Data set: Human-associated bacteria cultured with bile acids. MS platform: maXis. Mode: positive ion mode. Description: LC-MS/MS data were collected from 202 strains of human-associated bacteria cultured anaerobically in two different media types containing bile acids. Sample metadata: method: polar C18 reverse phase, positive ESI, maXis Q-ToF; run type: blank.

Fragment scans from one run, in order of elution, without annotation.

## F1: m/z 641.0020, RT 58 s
+++, >40% | 602.0139
++, 10-40% | 140.0736, 259.0770, 435.9894, 440.8260, 478.3195, 515.7668, 543.7248, 622.0326, 640.9924

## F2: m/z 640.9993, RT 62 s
+++, >40% | 554.8484, 602.0168
++, 10-40% | 480.8706, 493.0252, 540.7881, 544.7597, 603.0201, 604.1834, 604.7920, 622.0458

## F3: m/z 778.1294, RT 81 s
+++, >40% | 157.0838
++, 10-40% | 157.0510, 158.0898, 317.8418, 555.7308, 601.2348, 756.9901
+, <10% | 159.0656, 312.8605, 660.0987

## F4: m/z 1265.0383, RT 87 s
+++, >40% | 644.0143
++, 10-40% | 622.0212, 645.0170
+, <10% | 513.9688, 672.7383, 847.6121, 946.7625, 1025.0787, 1095.9397, 1128.3752

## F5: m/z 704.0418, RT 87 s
+++, >40% | 644.0135
++, 10-40% | 83.0652, 452.8340, 467.8996, 562.0153, 602.0175, 645.0203, 672.2455
+, <10% | 539.9526, 639.0054

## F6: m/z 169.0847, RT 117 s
+++, >40% | 84.9590
++, 10-40% | 87.9538, 98.0614
+, <10% | 78.9964, 86.9529, 90.8991, 120.0448, 130.9986, 141.0691

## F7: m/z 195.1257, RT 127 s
+++, >40% | 135.0434
++, 10-40% | 107.0465, 188.9213
+, <10% | 82.9333, 118.0640, 135.9254, 162.0518, 174.8827, 175.0118, 184.8352

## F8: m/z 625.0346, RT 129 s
+++, >40% | 622.0288
++, 10-40% | 540.0046, 623.0314
+, <10% | 393.9714, 455.9875, 475.9942, 477.9911, 541.0051, 558.0158

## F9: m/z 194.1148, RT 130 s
+++, >40% | 135.0436
++, 10-40% | 107.0502, 162.9043, 177.1655
+, <10% | 105.9551, 122.9718, 126.0567, 136.0439, 144.9212, 153.9556

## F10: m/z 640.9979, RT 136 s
+++, >40% | 602.0161, 603.0275
++, 10-40% | 97.0242, 136.0537, 136.0793, 309.0903, 312.8435, 347.0028, 468.8251, 544.7904

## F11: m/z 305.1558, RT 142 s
+++, >40% | 305.1599
++, 10-40% | 84.9614
+, <10% | 154.0497, 174.8987, 178.9783, 187.9187, 204.0094, 204.9229, 246.1093, 259.1147

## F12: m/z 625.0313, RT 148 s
+++, >40% | 622.0291
++, 10-40% | 540.0063, 623.0316
+, <10% | 393.9697, 413.9771, 415.9723, 455.9873, 475.9951, 477.9892, 558.0180

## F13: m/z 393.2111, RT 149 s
+++, >40% | 393.2095
++, 10-40% | 113.9635, 258.8470, 321.9085
+, <10% | 84.0822, 149.0270, 149.9477, 224.0939, 269.9464, 317.0656

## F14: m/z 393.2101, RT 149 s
+++, >40% | 393.2119
++, 10-40% | 114.9280, 164.0902, 225.0520
+, <10% | 193.9913, 197.0481, 202.8841, 281.1823, 303.8777, 372.3767

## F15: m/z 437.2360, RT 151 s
+++, >40% | 437.2402
++, 10-40% | 136.0797, 154.0027, 247.0175, 256.9388, 361.9397
+, <10% | 145.0256, 232.0518, 276.8459, 283.8428

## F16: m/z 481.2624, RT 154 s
+++, >40% | 481.2615
++, 10-40% | 268.0781, 342.9633
+, <10% | 181.0599, 233.1277, 241.8281, 347.9909, 355.8453, 390.3666, 393.1747

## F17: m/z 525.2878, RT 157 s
+++, >40% | 525.2902
++, 10-40% | 119.0889, 272.8971, 307.8855, 329.2265, 359.7365, 363.0423, 414.4587, 435.5013
+, <10% | 87.0443

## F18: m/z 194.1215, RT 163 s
+++, >40% | 107.0485, 135.0437
++, 10-40% | 84.9593
+, <10% | 81.0720, 82.9334, 85.9389, 91.0523, 108.0488, 153.9074, 180.9076

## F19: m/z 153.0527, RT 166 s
+++, >40% | 96.0792, 106.0650, 124.0873, 135.0905, 146.9980
++, 10-40% | 95.0459

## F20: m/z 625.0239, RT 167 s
+++, >40% | 622.0288
++, 10-40% | 540.0067, 623.0311
+, <10% | 393.9712, 413.9779, 455.9883, 475.9935, 477.9885, 541.0098, 558.0180

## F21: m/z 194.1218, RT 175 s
+++, >40% | 135.0442
++, 10-40% | 107.0504, 131.9308, 135.0226, 149.1057, 160.9920, 170.9129, 194.1208
+, <10% | 174.9411, 180.0813

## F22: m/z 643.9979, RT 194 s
+++, >40% | 545.4608, 602.0231
++, 10-40% | 443.0397, 454.4220, 459.3857, 488.8749, 501.8057, 514.4978, 522.8453, 524.2853

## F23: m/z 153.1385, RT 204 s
+++, >40% | 153.1376
++, 10-40% | 92.0589, 115.0064, 123.0436
+, <10% | 92.8997, 108.0767, 118.9201, 122.0717, 131.9750, 137.0684

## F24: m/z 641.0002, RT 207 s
+++, >40% | 602.0202
++, 10-40% | 326.9478, 403.3867, 439.0077, 439.9042, 474.8633, 515.0352, 530.9532, 603.0308, 622.0322

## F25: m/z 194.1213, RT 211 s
+++, >40% | 107.0485, 135.0452
++, 10-40% | 118.9353, 136.0441
+, <10% | 84.9372, 91.0188, 105.0436, 114.9689, 134.8959, 165.9003

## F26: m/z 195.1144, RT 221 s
+++, >40% | 107.0491, 135.0451
++, 10-40% | 98.0589, 137.0440
+, <10% | 76.9301, 136.9225, 147.9361, 150.9195, 176.9402, 183.9165

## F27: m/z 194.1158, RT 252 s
+++, >40% | 135.0440
++, 10-40% | 107.0495, 108.0544, 136.0465, 160.0542
+, <10% | 100.0234, 123.9657, 136.9301, 137.0549, 138.0671

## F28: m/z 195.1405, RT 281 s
+++, >40% | 107.0481, 135.0435
+, <10% | 102.9473, 118.9219, 131.9165, 136.0468, 154.0751, 154.9380, 184.9256, 192.9948

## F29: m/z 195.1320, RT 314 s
+++, >40% | 107.0485, 135.0431
++, 10-40% | 108.0532, 134.0620
+, <10% | 77.0377, 105.0687, 135.0204, 170.0531, 172.9483, 175.0364

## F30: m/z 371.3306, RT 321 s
+++, >40% | 268.2653
++, 10-40% | 115.0099, 190.9275, 229.0845, 251.9661, 258.9570, 269.2656, 297.9993, 298.9989, 313.2030
